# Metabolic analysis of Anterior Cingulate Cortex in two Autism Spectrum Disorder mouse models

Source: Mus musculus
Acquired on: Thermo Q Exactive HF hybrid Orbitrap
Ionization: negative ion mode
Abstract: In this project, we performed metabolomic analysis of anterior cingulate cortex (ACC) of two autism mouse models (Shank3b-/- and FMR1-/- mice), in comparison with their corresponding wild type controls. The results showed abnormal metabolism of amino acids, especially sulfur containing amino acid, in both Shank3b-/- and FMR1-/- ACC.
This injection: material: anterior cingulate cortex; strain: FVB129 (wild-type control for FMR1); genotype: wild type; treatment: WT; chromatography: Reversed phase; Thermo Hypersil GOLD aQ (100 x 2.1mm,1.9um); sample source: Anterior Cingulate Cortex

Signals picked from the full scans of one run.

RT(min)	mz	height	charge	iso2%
0.72	234.9118	1.6e5	-	-
0.73	116.9311	9.2e4	-	-
0.74	171.0206	2.2e5	-	-
0.74	151.0405	9.6e4	-	-
0.74	154.9478	9.4e4	-	-
0.77	236.0361	2.1e5	-	-
0.80	121.0299	7.1e5	-	-
0.81	236.0419	2.6e5	-	-
0.83	235.0384	1.3e5	-	-
0.84	285.2716	1.6e5	-	-
0.86	116.9061	9.8e4	-	-
0.86	121.0299	7.4e5	1	-
0.86	117.9291	7.0e5	-	-
0.86	116.9511	9.5e4	-	-
0.88	234.9086	1.4e5	-	-
0.91	203.0236	1.0e5	-	-
0.92	235.9055	2.2e5	-	-
0.92	116.9310	1.1e5	-	-
0.93	311.2963	9.3e4	-	-
0.97	234.9142	1.4e5	-	-
0.97	257.2399	1.1e5	-	-
0.99	117.9291	7.7e5	-	-
1.01	269.2126	1.0e5	-	-
1.02	116.9069	1.1e5	-	-
1.03	287.9950	2.1e5	-	-
1.04	200.1742	1.3e5	-	-
1.04	117.9291	9.1e5	-	-
1.04	201.0260	6.3e5	-	-
1.04	118.9246	3.3e5	-	-
1.04	320.0631	2.9e5	1	-
1.04	285.8886	1.2e5	-	-
1.05	302.0525	2.3e5	1	-
1.05	235.0395	1.4e5	-	-
1.06	162.9314	2.2e5	-	-
1.07	114.9345	4.2e5	-	-
1.07	404.1322	2.4e5	1	-
1.07	419.0253	1.0e5	-	-
1.08	238.9133	9.2e5	-	-
1.08	360.0018	5.7e5	1	-
1.08	395.9071	5.4e5	-	-
1.08	399.0109	4.1e5	1	-
1.08	369.0001	3.7e5	-	-
1.08	394.9094	2.9e5	-	-
1.08	195.9063	2.8e5	-	-
1.08	211.0018	2.6e5	-	-
1.08	236.0381	2.4e5	-	-
1.08	237.9169	2.3e5	-	-
1.08	239.9133	2.2e5	-	-
1.08	325.0664	2.0e5	-	-
1.08	240.9093	1.9e5	-	-
1.08	360.9715	1.6e5	-	-
1.08	240.8713	1.3e5	-	-
1.08	235.9130	1.1e5	-	-
1.08	396.9046	1.1e5	-	-
1.10	362.8811	7.5e5	-	-
1.10	365.8738	7.5e5	1	12
1.10	247.9375	6.5e5	-	-
1.10	328.9434	5.1e5	-	-
1.10	308.9786	3.0e5	-	-
1.10	316.8909	2.8e5	-	-
1.10	217.8544	2.7e5	-	-
1.10	118.9273	2.5e5	-	-
1.10	329.9407	2.4e5	-	-
1.10	204.9455	2.3e5	-	-
1.10	330.9386	2.3e5	-	-
1.10	320.9790	2.1e5	-	-
1.10	551.0314	2.0e5	-	-
1.10	293.9434	2.0e5	-	-
1.10	160.9393	1.9e5	-	-
1.10	525.0188	1.9e5	-	-
1.10	423.9005	1.9e5	-	-
1.10	424.8980	1.7e5	-	-
1.10	106.9289	1.5e5	-	-
1.10	349.8631	1.4e5	-	-
1.10	159.9581	1.4e5	-	-
1.10	552.0306	1.4e5	-	-
1.10	107.9267	1.4e5	-	-
1.10	234.9399	1.3e5	-	-
1.10	380.0162	1.3e5	-	-
1.10	438.9676	1.3e5	-	-
1.10	497.0669	1.2e5	-	-
1.10	353.0053	1.1e5	-	-
1.10	132.9446	1.1e5	-	-
1.10	214.8601	9.9e4	-	-
1.10	540.8392	9.8e4	-	-
1.10	553.0280	9.6e4	-	-
1.10	118.9450	9.6e4	-	-
1.11	403.0096	8.8e5	1	79
1.11	202.9501	5.2e5	-	-
1.11	301.9251	4.9e5	-	-
1.11	332.0067	4.4e5	-	-
1.11	217.0167	4.0e5	-	-
1.11	432.9326	2.8e5	-	-
1.11	496.8832	2.7e5	-	-
1.11	495.8852	2.5e5	-	-
1.11	292.9456	2.3e5	-	-
1.11	236.9885	2.3e5	-	-
1.11	494.8876	1.9e5	-	-
1.11	579.0279	1.9e5	-	-
1.11	191.0668	1.9e5	-	-
